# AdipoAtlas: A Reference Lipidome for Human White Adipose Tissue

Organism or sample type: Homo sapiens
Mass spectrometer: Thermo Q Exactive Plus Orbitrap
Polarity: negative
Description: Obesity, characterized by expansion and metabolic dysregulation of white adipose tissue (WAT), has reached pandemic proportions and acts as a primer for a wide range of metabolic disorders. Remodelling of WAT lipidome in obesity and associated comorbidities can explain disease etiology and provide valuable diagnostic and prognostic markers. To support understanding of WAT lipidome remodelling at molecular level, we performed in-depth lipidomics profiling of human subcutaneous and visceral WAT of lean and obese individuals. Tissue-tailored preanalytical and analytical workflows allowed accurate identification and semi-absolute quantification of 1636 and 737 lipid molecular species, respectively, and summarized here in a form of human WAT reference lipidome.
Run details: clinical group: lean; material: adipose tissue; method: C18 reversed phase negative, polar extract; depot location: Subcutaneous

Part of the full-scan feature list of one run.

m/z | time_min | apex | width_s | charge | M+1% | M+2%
132.868 | 0.50 | 3.9e6 | 2 | - | - | -
156.012 | 0.50 | 1.6e6 | 3 | 1 | 7 | -
146.938 | 0.51 | 6.1e7 | 2 | 1 | 2 | 1
190.928 | 0.51 | 5.2e7 | 2 | 1 | 3 | 1
336.858 | 0.51 | 4.5e7 | 2 | 1 | 4 | 5
102.949 | 0.51 | 2.5e7 | 2 | 1 | 1 | -
308.863 | 0.51 | 1.2e7 | 2 | 1 | 3 | 4
482.788 | 0.51 | 6.1e6 | 3 | 1 | 10 | 17
334.863 | 0.51 | 5.5e6 | 3 | 1 | 5 | 4
307.856 | 0.51 | 5.2e6 | 3 | - | - | -
144.943 | 0.51 | 3.7e6 | 2 | 1 | 3 | 8
335.861 | 0.51 | 3.2e6 | 3 | 1 | 6 | 58
188.933 | 0.51 | 3.2e6 | 2 | 1 | 3 | 5
408.788 | 0.51 | 2.9e6 | 3 | 1 | 6 | 13
262.858 | 0.51 | 2.5e6 | 3 | 1 | 5 | -
326.829 | 0.51 | 2.3e6 | 4 | 1 | 4 | 32
189.931 | 0.51 | 1.6e6 | 3 | 1 | 10 | 73
306.868 | 0.51 | 1.5e6 | 2 | - | - | -
147.939 | 0.51 | 1.4e6 | 2 | - | - | -
353.848 | 0.51 | 1.4e6 | 3 | - | - | -
100.953 | 0.51 | 1.4e6 | 3 | - | - | -
231.931 | 0.51 | 1.3e6 | 3 | 1 | 7 | 20
480.793 | 0.51 | 1.2e6 | 2 | - | - | -
292.869 | 0.51 | 1.2e6 | 2 | - | - | -
180.899 | 0.51 | 1.2e6 | 9 | 1 | 4 | 33
396.788 | 0.51 | 1.2e6 | 3 | - | - | -
207.918 | 0.51 | 1.2e6 | 3 | - | - | -
102.948 | 0.52 | 1.7e7 | 2 | 1 | 2 | -
235.926 | 0.52 | 7.5e6 | 5 | 1 | 4 | 2
207.931 | 0.52 | 5.6e6 | 5 | 1 | 4 | 2
554.718 | 0.52 | 3.1e6 | 3 | 1 | 15 | 19
249.978 | 0.52 | 2.0e6 | 5 | 1 | 9 | -
178.977 | 0.53 | 6.4e6 | 20 | - | - | -
206.972 | 0.53 | 4.8e6 | 9 | 1 | 5 | 2
225.897 | 0.55 | 1.1e6 | 21 | - | - | -
132.868 | 0.61 | 2.1e6 | 3 | - | - | -
132.868 | 0.75 | 1.5e6 | 3 | - | - | -
132.868 | 0.79 | 1.5e6 | 5 | - | - | -
132.868 | 0.87 | 2.7e6 | 3 | - | - | -
134.865 | 0.89 | 2.6e6 | 13 | - | - | -
112.985 | 0.90 | 1.3e7 | 2 | - | - | -
132.868 | 0.92 | 3.4e6 | 12 | - | - | -
112.985 | 0.92 | 3.2e7 | 2 | - | - | -
156.963 | 0.93 | 1.9e6 | 3 | 1 | 3 | -
316.947 | 0.95 | 1.2e7 | 3 | - | - | -
102.957 | 0.96 | 7.0e6 | 3 | 1 | 2 | 43
112.985 | 0.97 | 5.7e7 | 3 | 1 | 0 | 1
306.919 | 0.97 | 6.5e6 | 5 | 1 | 4 | 32
238.931 | 0.97 | 5.9e6 | 5 | 1 | 4 | 31
374.906 | 0.97 | 3.9e6 | 5 | 1 | 6 | 30
442.893 | 0.97 | 3.5e6 | 4 | 1 | 7 | 30
156.963 | 0.97 | 3.3e6 | 3 | - | - | -
578.868 | 0.97 | 2.0e6 | 4 | 1 | 9 | 27
296.890 | 0.97 | 1.7e6 | 4 | 1 | 4 | 67
228.902 | 0.97 | 1.2e6 | 4 | - | - | -
170.944 | 0.97 | 1.2e6 | 5 | - | - | -
646.856 | 0.97 | 1.1e6 | 5 | 1 | 9 | 30
134.866 | 0.97 | 1.1e6 | 11 | - | - | -
248.960 | 0.98 | 1.9e7 | 6 | 1 | 4 | 1
384.935 | 0.98 | 8.7e6 | 6 | 1 | 7 | 2
102.957 | 0.98 | 8.4e6 | 5 | 1 | 1 | 36
180.973 | 0.98 | 7.1e6 | 6 | 1 | 4 | 1
452.922 | 0.98 | 6.8e6 | 5 | 1 | 7 | 3
520.910 | 0.98 | 4.5e6 | 5 | 1 | 9 | 4
588.897 | 0.98 | 3.0e6 | 7 | 1 | 10 | 3
510.881 | 0.98 | 2.9e6 | 4 | 1 | 8 | 31
129.975 | 0.98 | 1.9e6 | 5 | - | - | -
656.885 | 0.98 | 1.3e6 | 8 | 1 | 15 | 5
112.985 | 0.98 | 5.6e7 | 2 | 1 | 2 | 1
173.082 | 1.11 | 1.4e6 | 12 | - | - | -
212.075 | 1.12 | 1.6e6 | 5 | - | - | -
260.932 | 1.15 | 1.1e6 | 11 | 1 | 8 | 55
145.087 | 1.28 | 1.8e6 | 8 | 1 | 8 | -
242.176 | 1.36 | 1.4e6 | 10 | 1 | 13 | -
146.938 | 1.36 | 1.1e6 | 132 | - | - | -
203.065 | 1.39 | 3.3e6 | 8 | 1 | 11 | 5
116.928 | 1.43 | 1.5e6 | 17 | - | - | -
178.978 | 1.43 | 2.8e6 | 19 | - | - | -
116.928 | 1.48 | 1.5e6 | 2 | - | - | -
221.082 | 1.48 | 1.1e6 | 4 | - | - | -
116.928 | 1.55 | 1.7e6 | 15 | - | - | -
221.082 | 1.57 | 1.5e6 | 11 | 1 | 13 | 1
212.075 | 1.59 | 1.5e6 | 230 | - | - | -
178.978 | 1.65 | 3.1e6 | 36 | 1 | 3 | -
206.972 | 1.65 | 1.6e6 | 90 | - | - | -
116.928 | 1.80 | 1.5e6 | 7 | - | - | -
116.928 | 1.87 | 1.5e6 | 6 | - | - | -
116.928 | 1.97 | 1.4e6 | 5 | - | - | -
293.176 | 2.20 | 1.6e7 | 13 | 1 | 18 | 1
178.978 | 2.20 | 2.2e6 | 8 | - | - | -
132.868 | 2.20 | 1.2e6 | 32 | - | - | -
361.163 | 2.21 | 1.1e6 | 13 | 1 | 21 | -
116.928 | 2.26 | 1.2e6 | 145 | - | - | -
132.868 | 2.27 | 1.2e6 | 5 | - | - | -
239.129 | 2.34 | 1.4e6 | 13 | 1 | 15 | -
178.978 | 2.38 | 2.3e6 | 11 | - | - | -
132.868 | 2.38 | 1.3e6 | 4 | - | - | -
178.978 | 2.44 | 2.3e6 | 4 | - | - | -
132.868 | 2.44 | 1.2e6 | 4 | - | - | -
112.985 | 2.45 | 1.1e6 | 8 | - | - | -
132.868 | 2.49 | 1.2e6 | 8 | - | - | -
132.868 | 2.64 | 1.2e6 | 4 | - | - | -
178.978 | 2.65 | 2.1e6 | 26 | - | - | -
380.068 | 2.65 | 1.3e6 | 14 | 1 | 17 | 4
112.985 | 2.66 | 1.2e6 | 12 | - | - | -
132.868 | 2.73 | 1.2e6 | 6 | - | - | -
265.148 | 2.90 | 6.5e6 | 13 | 1 | 13 | 4
206.972 | 2.93 | 1.2e6 | 56 | - | - | -
132.868 | 2.96 | 1.3e6 | 4 | - | - | -
112.985 | 2.99 | 1.3e6 | 7 | - | - | -
178.978 | 3.00 | 1.9e6 | 42 | - | - | -
132.868 | 3.00 | 1.3e6 | 4 | - | - | -
112.985 | 3.03 | 1.3e6 | 4 | - | - | -
112.985 | 3.09 | 1.3e6 | 3 | - | - | -
132.868 | 3.15 | 1.1e6 | 4 | - | - | -
132.868 | 3.20 | 1.2e6 | 5 | - | - | -
132.868 | 3.32 | 1.2e6 | 5 | - | - | -
132.868 | 3.51 | 1.3e6 | 6 | - | - | -
233.154 | 3.54 | 1.5e6 | 16 | 1 | 15 | 1
311.168 | 3.61 | 1.3e6 | 19 | 1 | 17 | 5
132.868 | 3.66 | 1.4e6 | 5 | - | - | -
178.978 | 3.70 | 1.8e6 | 6 | - | - | -
178.978 | 3.79 | 1.7e6 | 9 | - | - | -
132.868 | 3.79 | 1.3e6 | 6 | - | - | -
206.972 | 3.80 | 1.0e6 | 9 | - | - | -
132.868 | 3.89 | 1.3e6 | 6 | - | - | -
178.978 | 3.98 | 1.6e6 | 15 | - | - | -
132.868 | 4.03 | 1.3e6 | 5 | - | - | -
132.868 | 4.14 | 1.3e6 | 5 | - | - | -
277.181 | 4.20 | 1.4e6 | 10 | 1 | 17 | 1
178.978 | 4.21 | 1.5e6 | 8 | - | - | -
132.868 | 4.24 | 1.3e6 | 7 | - | - | -
178.978 | 4.33 | 1.4e6 | 12 | - | - | -
325.184 | 4.43 | 1.6e6 | 17 | 1 | 19 | 4
132.868 | 4.43 | 1.3e6 | 6 | - | - | -
132.868 | 4.49 | 1.3e6 | 7 | - | - | -
250.145 | 4.50 | 1.2e6 | 10 | 1 | 15 | 1
132.868 | 4.59 | 1.3e6 | 6 | - | - | -
132.868 | 4.65 | 1.3e6 | 6 | - | - | -
178.978 | 4.77 | 1.3e6 | 3 | - | - | -
132.868 | 4.80 | 1.2e6 | 6 | - | - | -
178.978 | 4.81 | 1.4e6 | 2 | - | - | -
158.975 | 4.91 | 1.0e6 | 11 | - | - | -
132.868 | 5.01 | 1.4e6 | 4 | - | - | -
178.978 | 5.01 | 1.2e6 | 3 | - | - | -
178.978 | 5.12 | 1.3e6 | 9 | - | - | -
564.330 | 5.19 | 1.3e6 | 14 | 1 | 29 | -
178.978 | 5.22 | 1.2e6 | 5 | - | - | -
132.868 | 5.26 | 1.4e6 | 4 | - | - | -
178.978 | 5.31 | 1.3e6 | 5 | - | - | -
132.868 | 5.32 | 1.6e6 | 5 | - | - | -
339.200 | 5.32 | 1.5e6 | 15 | 1 | 20 | 5
112.985 | 5.39 | 2.0e6 | 3 | - | - | -
178.978 | 5.40 | 1.2e6 | 5 | - | - | -
212.075 | 5.43 | 1.4e6 | 37 | - | - | -
178.978 | 5.49 | 1.1e6 | 3 | - | - | -
132.868 | 5.64 | 1.5e6 | 13 | - | - | -
112.985 | 5.67 | 2.2e6 | 7 | - | - | -
112.985 | 5.71 | 2.1e6 | 3 | - | - | -
178.978 | 5.83 | 1.2e6 | 22 | - | - | -
540.330 | 5.86 | 1.0e6 | 13 | 1 | 27 | 4
112.985 | 5.87 | 2.0e6 | 3 | - | - | -
178.978 | 5.91 | 1.1e6 | 10 | - | - | -
112.985 | 6.01 | 2.2e6 | 4 | - | - | -
112.985 | 6.07 | 2.2e6 | 5 | - | - | -
112.985 | 6.09 | 2.2e6 | 3 | - | - | -
178.978 | 6.09 | 1.0e6 | 4 | - | - | -
132.868 | 6.15 | 1.6e6 | 2 | - | - | -
112.985 | 6.17 | 2.1e6 | 5 | - | - | -
178.978 | 6.18 | 1.1e6 | 3 | - | - | -
540.330 | 6.27 | 5.4e6 | 15 | 1 | 27 | 4
178.978 | 6.27 | 1.2e6 | 6 | - | - | -
112.985 | 6.32 | 2.0e6 | 5 | - | - | -
112.985 | 6.41 | 2.1e6 | 7 | - | - | -
178.978 | 6.44 | 1.1e6 | 6 | - | - | -
132.868 | 6.45 | 1.7e6 | 2 | - | - | -
178.978 | 6.54 | 1.1e6 | 6 | - | - | -
212.075 | 6.54 | 1.5e6 | 111 | - | - | -
178.978 | 6.58 | 1.1e6 | 5 | - | - | -
573.390 | 6.60 | 3.9e6 | 13 | 1 | 29 | 5
566.346 | 6.60 | 1.9e6 | 14 | 1 | 30 | 5
132.868 | 6.60 | 1.6e6 | 9 | - | - | -
112.985 | 6.65 | 2.0e6 | 4 | - | - | -
178.978 | 6.66 | 1.0e6 | 3 | - | - | -
112.985 | 6.79 | 2.3e6 | 12 | - | - | -
112.985 | 6.81 | 2.2e6 | 2 | - | - | -
132.868 | 6.86 | 1.6e6 | 3 | - | - | -
112.985 | 6.91 | 2.3e6 | 5 | - | - | -
112.985 | 6.98 | 2.5e6 | 6 | - | - | -
132.868 | 6.98 | 1.8e6 | 6 | - | - | -
112.985 | 7.11 | 2.3e6 | 4 | - | - | -
132.868 | 7.16 | 1.7e6 | 3 | - | - | -
112.985 | 7.17 | 2.4e6 | 8 | - | - | -
132.868 | 7.18 | 1.7e6 | 4 | - | - | -
112.985 | 7.20 | 2.5e6 | 4 | - | - | -
132.868 | 7.20 | 1.6e6 | 3 | - | - | -
132.868 | 7.32 | 1.9e6 | 11 | - | - | -
112.985 | 7.45 | 2.5e6 | 7 | - | - | -
112.985 | 7.48 | 2.5e6 | 6 | - | - | -
132.868 | 7.52 | 1.8e6 | 3 | - | - | -
132.868 | 7.55 | 1.9e6 | 4 | - | - | -
112.985 | 7.69 | 2.6e6 | 2 | - | - | -
112.985 | 7.72 | 2.6e6 | 4 | - | - | -
112.985 | 7.77 | 2.6e6 | 5 | - | - | -
132.868 | 7.77 | 1.9e6 | 5 | - | - | -
212.075 | 7.80 | 1.5e6 | 45 | - | - | -
132.868 | 7.81 | 1.9e6 | 2 | - | - | -
112.985 | 7.86 | 2.6e6 | 4 | - | - | -
112.985 | 7.92 | 2.6e6 | 4 | - | - | -
132.868 | 7.94 | 1.9e6 | 12 | - | - | -
174.956 | 8.00 | 3.4e6 | 509 | - | - | -
132.868 | 8.00 | 1.9e6 | 4 | - | - | -
134.865 | 8.07 | 1.0e6 | 10 | - | - | -
132.868 | 8.07 | 1.9e6 | 7 | - | - | -
112.985 | 8.13 | 2.6e6 | 8 | - | - | -
112.985 | 8.20 | 2.7e6 | 3 | - | - | -
132.868 | 8.21 | 2.0e6 | 5 | - | - | -
112.985 | 8.24 | 2.5e6 | 2 | - | - | -
303.233 | 8.27 | 1.7e6 | 9 | 1 | 22 | 2
112.985 | 8.30 | 2.6e6 | 3 | - | - | -
132.868 | 8.30 | 1.9e6 | 4 | - | - | -
112.985 | 8.34 | 2.7e6 | 4 | - | - | -
132.868 | 8.36 | 1.9e6 | 5 | - | - | -
112.985 | 8.40 | 2.7e6 | 8 | - | - | -
132.868 | 8.42 | 1.9e6 | 2 | - | - | -
112.985 | 8.49 | 2.6e6 | 6 | - | - | -
134.865 | 8.52 | 1.1e6 | 8 | - | - | -
112.985 | 8.58 | 2.5e6 | 3 | - | - | -
568.361 | 8.60 | 1.4e6 | 17 | 1 | 30 | -
158.975 | 8.60 | 1.1e6 | 4 | - | - | -
279.232 | 8.61 | 1.0e6 | 10 | 1 | 18 | 1
112.985 | 8.64 | 2.5e6 | 2 | - | - | -
134.865 | 8.66 | 1.2e6 | 10 | - | - | -
212.075 | 8.68 | 1.5e6 | 93 | - | - | -
112.985 | 8.72 | 2.7e6 | 7 | - | - | -
132.868 | 8.76 | 2.0e6 | 4 | - | - | -
112.985 | 8.82 | 2.8e6 | 10 | - | - | -
132.868 | 8.83 | 2.1e6 | 6 | - | - | -
134.865 | 8.83 | 1.0e6 | 7 | - | - | -
112.985 | 8.93 | 2.7e6 | 2 | - | - | -
132.868 | 8.93 | 2.1e6 | 6 | - | - | -
112.985 | 8.99 | 2.7e6 | 2 | - | - | -
112.985 | 9.03 | 2.8e6 | 3 | - | - | -
132.868 | 9.09 | 2.0e6 | 3 | - | - | -
132.868 | 9.14 | 2.0e6 | 5 | - | - | -
112.985 | 9.15 | 2.8e6 | 4 | - | - | -
112.985 | 9.24 | 2.9e6 | 3 | - | - | -
441.203 | 9.28 | 2.5e6 | 9 | 1 | 25 | 3
132.868 | 9.33 | 2.2e6 | 7 | - | - | -
426.359 | 9.35 | 7.4e6 | 10 | 1 | 26 | 4
416.330 | 9.35 | 2.2e6 | 9 | 1 | 25 | 34
134.865 | 9.36 | 1.1e6 | 11 | - | - | -
242.943 | 9.37 | 1.3e6 | 386 | - | - | -
112.985 | 9.39 | 2.9e6 | 4 | - | - | -
132.868 | 9.41 | 2.2e6 | 4 | - | - | -
134.865 | 9.42 | 1.0e6 | 20 | - | - | -
112.985 | 9.45 | 2.9e6 | 3 | - | - | -
112.985 | 9.47 | 3.0e6 | 6 | - | - | -
132.868 | 9.53 | 2.1e6 | 7 | - | - | -
132.868 | 9.57 | 2.0e6 | 7 | - | - | -
112.985 | 9.58 | 2.8e6 | 4 | - | - | -
112.985 | 9.61 | 2.9e6 | 3 | - | - | -
112.985 | 9.66 | 2.9e6 | 4 | - | - | -
112.985 | 9.71 | 2.9e6 | 4 | - | - | -
132.868 | 9.74 | 2.1e6 | 6 | - | - | -
134.865 | 9.82 | 1.0e6 | 10 | - | - | -
132.868 | 9.86 | 2.1e6 | 4 | - | - | -
112.985 | 9.87 | 2.9e6 | 7 | - | - | -
112.985 | 9.92 | 2.9e6 | 2 | - | - | -
112.985 | 10.00 | 3.0e6 | 5 | - | - | -
134.865 | 10.00 | 1.4e6 | 17 | - | - | -
174.956 | 10.03 | 3.3e6 | 15 | - | - | -
112.985 | 10.06 | 3.0e6 | 3 | - | - | -
212.075 | 10.07 | 1.7e6 | 19 | - | - | -
174.956 | 10.08 | 3.2e6 | 3 | - | - | -
132.868 | 10.12 | 2.5e6 | 18 | - | - | -
488.395 | 10.16 | 4.1e7 | 8 | 1 | 29 | 5
478.366 | 10.16 | 1.1e7 | 9 | 1 | 29 | 31
174.956 | 10.16 | 3.9e6 | 5 | - | - | -
112.985 | 10.16 | 3.5e6 | 8 | - | - | -
505.385 | 10.16 | 3.1e6 | 9 | 1 | 31 | 5
442.389 | 10.16 | 2.8e6 | 8 | 1 | 28 | 3
158.975 | 10.16 | 1.7e6 | 21 | - | - | -
212.075 | 10.18 | 1.6e6 | 7 | - | - | -
132.868 | 10.19 | 2.4e6 | 6 | - | - | -
281.248 | 10.21 | 4.6e6 | 7 | 1 | 20 | -
134.865 | 10.21 | 1.5e6 | 8 | - | - | -
174.956 | 10.25 | 3.3e6 | 2 | - | - | -
132.868 | 10.26 | 2.5e6 | 5 | - | - | -
212.075 | 10.28 | 1.6e6 | 45 | - | - | -
112.985 | 10.32 | 3.1e6 | 5 | - | - | -
132.868 | 10.32 | 2.4e6 | 13 | - | - | -
112.985 | 10.36 | 3.0e6 | 2 | - | - | -
134.865 | 10.37 | 1.6e6 | 21 | - | - | -
112.985 | 10.46 | 3.2e6 | 6 | - | - | -
112.985 | 10.50 | 3.1e6 | 3 | - | - | -
242.943 | 10.50 | 1.3e6 | 39 | - | - | -
316.948 | 10.50 | 1.0e6 | 25 | - | - | -
134.865 | 10.60 | 1.3e6 | 7 | - | - | -
134.865 | 10.70 | 1.1e6 | 6 | - | - | -
112.985 | 10.73 | 3.1e6 | 3 | - | - | -
112.985 | 10.75 | 3.2e6 | 12 | - | - | -
112.985 | 10.77 | 3.0e6 | 3 | - | - | -
132.868 | 10.80 | 2.5e6 | 17 | - | - | -
132.868 | 10.81 | 2.4e6 | 3 | - | - | -
134.865 | 10.81 | 1.1e6 | 7 | - | - | -
134.865 | 10.86 | 1.1e6 | 12 | - | - | -
316.948 | 10.88 | 1.1e6 | 15 | - | - | -
112.985 | 10.90 | 3.2e6 | 8 | - | - | -
132.868 | 10.93 | 2.3e6 | 11 | - | - | -
112.985 | 10.98 | 3.1e6 | 3 | - | - | -
112.985 | 11.00 | 3.3e6 | 8 | - | - | -
242.943 | 11.06 | 1.4e6 | 11 | - | - | -
316.948 | 11.06 | 1.1e6 | 7 | - | - | -
134.865 | 11.07 | 1.0e6 | 9 | - | - | -
112.985 | 11.12 | 3.0e6 | 2 | - | - | -
132.868 | 11.12 | 2.4e6 | 21 | - | - | -
316.948 | 11.12 | 1.2e6 | 9 | - | - | -
112.985 | 11.13 | 3.2e6 | 11 | - | - | -
134.865 | 11.20 | 1.0e6 | 4 | - | - | -
134.865 | 11.22 | 1.0e6 | 4 | - | - | -
132.868 | 11.28 | 2.2e6 | 4 | - | - | -
316.948 | 11.30 | 1.2e6 | 9 | - | - | -
112.985 | 11.39 | 3.2e6 | 8 | - | - | -
134.865 | 11.46 | 1.1e6 | 15 | - | - | -
132.868 | 11.47 | 2.3e6 | 7 | - | - | -
112.985 | 11.50 | 3.3e6 | 6 | - | - | -
112.985 | 11.62 | 3.3e6 | 2 | - | - | -
112.985 | 11.67 | 3.6e6 | 8 | - | - | -
316.948 | 11.67 | 1.5e6 | 23 | - | - | -
134.865 | 11.67 | 1.3e6 | 10 | - | - | -
132.868 | 11.75 | 2.5e6 | 15 | - | - | -
212.075 | 11.79 | 1.6e6 | 57 | - | - | -
462.372 | 11.84 | 4.0e6 | 10 | 1 | 28 | 32
132.868 | 11.84 | 2.7e6 | 9 | - | - | -
316.948 | 11.84 | 1.2e6 | 18 | - | - | -
472.400 | 11.84 | 2.0e7 | 9 | 1 | 30 | 5
134.865 | 11.84 | 1.4e6 | 17 | - | - | -
112.985 | 11.90 | 3.5e6 | 10 | - | - | -
174.956 | 11.90 | 3.3e6 | 99 | - | - | -
134.865 | 12.01 | 1.1e6 | 7 | - | - | -
112.985 | 12.03 | 3.4e6 | 11 | - | - | -
132.868 | 12.03 | 2.5e6 | 6 | - | - | -
112.985 | 12.16 | 3.1e6 | 4 | - | - | -
134.865 | 12.22 | 2.7e6 | 17 | - | - | -
132.868 | 12.23 | 3.0e6 | 3 | - | - | -
158.975 | 12.23 | 1.5e6 | 8 | - | - | -
115.920 | 12.23 | 1.1e6 | 17 | - | - | -
174.956 | 12.24 | 3.5e6 | 22 | - | - | -
112.985 | 12.28 | 3.1e6 | 3 | - | - | -
132.868 | 12.28 | 2.7e6 | 3 | - | - | -
132.868 | 12.31 | 3.0e6 | 11 | - | - | -
112.985 | 12.41 | 3.4e6 | 11 | - | - | -
316.948 | 12.48 | 1.2e6 | 7 | - | - | -
112.985 | 12.50 | 3.4e6 | 3 | - | - | -
134.865 | 12.50 | 1.2e6 | 7 | - | - | -
112.985 | 12.52 | 3.5e6 | 4 | - | - | -
316.948 | 12.58 | 1.3e6 | 6 | - | - | -
134.865 | 12.60 | 1.2e6 | 3 | - | - | -
112.985 | 12.62 | 3.5e6 | 9 | - | - | -
132.868 | 12.64 | 2.2e6 | 4 | - | - | -
112.985 | 12.65 | 3.4e6 | 2 | - | - | -
132.868 | 12.67 | 2.5e6 | 5 | - | - | -
316.948 | 12.67 | 1.3e6 | 26 | - | - | -
112.985 | 12.70 | 3.4e6 | 5 | - | - | -
134.865 | 12.71 | 1.2e6 | 9 | - | - | -
132.868 | 12.73 | 2.5e6 | 4 | - | - | -
132.868 | 12.78 | 2.3e6 | 3 | - | - | -
112.985 | 12.80 | 3.3e6 | 3 | - | - | -
112.985 | 12.82 | 3.1e6 | 2 | - | - | -
132.868 | 12.87 | 2.4e6 | 4 | - | - | -
691.503 | 12.87 | 2.3e6 | 15 | 1 | 39 | 9
134.865 | 12.87 | 1.2e6 | 9 | - | - | -
850.553 | 12.90 | 2.3e6 | 10 | 1 | 49 | 13
112.985 | 12.99 | 3.3e6 | 5 | - | - | -
134.865 | 13.01 | 1.3e6 | 11 | - | - | -
112.985 | 13.05 | 3.4e6 | 6 | - | - | -
112.985 | 13.12 | 3.5e6 | 5 | - | - | -
134.865 | 13.12 | 1.1e6 | 3 | - | - | -
112.985 | 13.18 | 3.5e6 | 6 | - | - | -
316.948 | 13.18 | 1.3e6 | 9 | - | - | -
134.865 | 13.24 | 1.2e6 | 6 | - | - | -
112.985 | 13.24 | 3.3e6 | 5 | - | - | -
134.865 | 13.26 | 1.2e6 | 3 | - | - | -
688.500 | 13.31 | 6.2e6 | 10 | 1 | 41 | -
756.487 | 13.31 | 1.2e6 | 10 | 1 | 45 | 11
678.471 | 13.32 | 1.3e6 | 11 | 1 | 40 | 29
134.865 | 13.33 | 1.3e6 | 18 | - | - | -
132.868 | 13.34 | 2.6e6 | 5 | - | - | -
316.948 | 13.43 | 1.2e6 | 4 | - | - | -
112.985 | 13.47 | 3.5e6 | 7 | - | - | -
316.948 | 13.49 | 1.4e6 | 7 | - | - | -
132.868 | 13.54 | 2.5e6 | 6 | - | - | -
132.868 | 13.62 | 2.6e6 | 3 | - | - | -
132.868 | 13.64 | 2.6e6 | 8 | - | - | -
112.985 | 13.69 | 3.7e6 | 7 | - | - | -
316.948 | 13.75 | 1.5e6 | 5 | - | - | -
132.868 | 13.76 | 2.6e6 | 4 | - | - | -
112.985 | 13.78 | 3.6e6 | 7 | - | - | -
316.948 | 13.84 | 1.4e6 | 22 | - | - | -
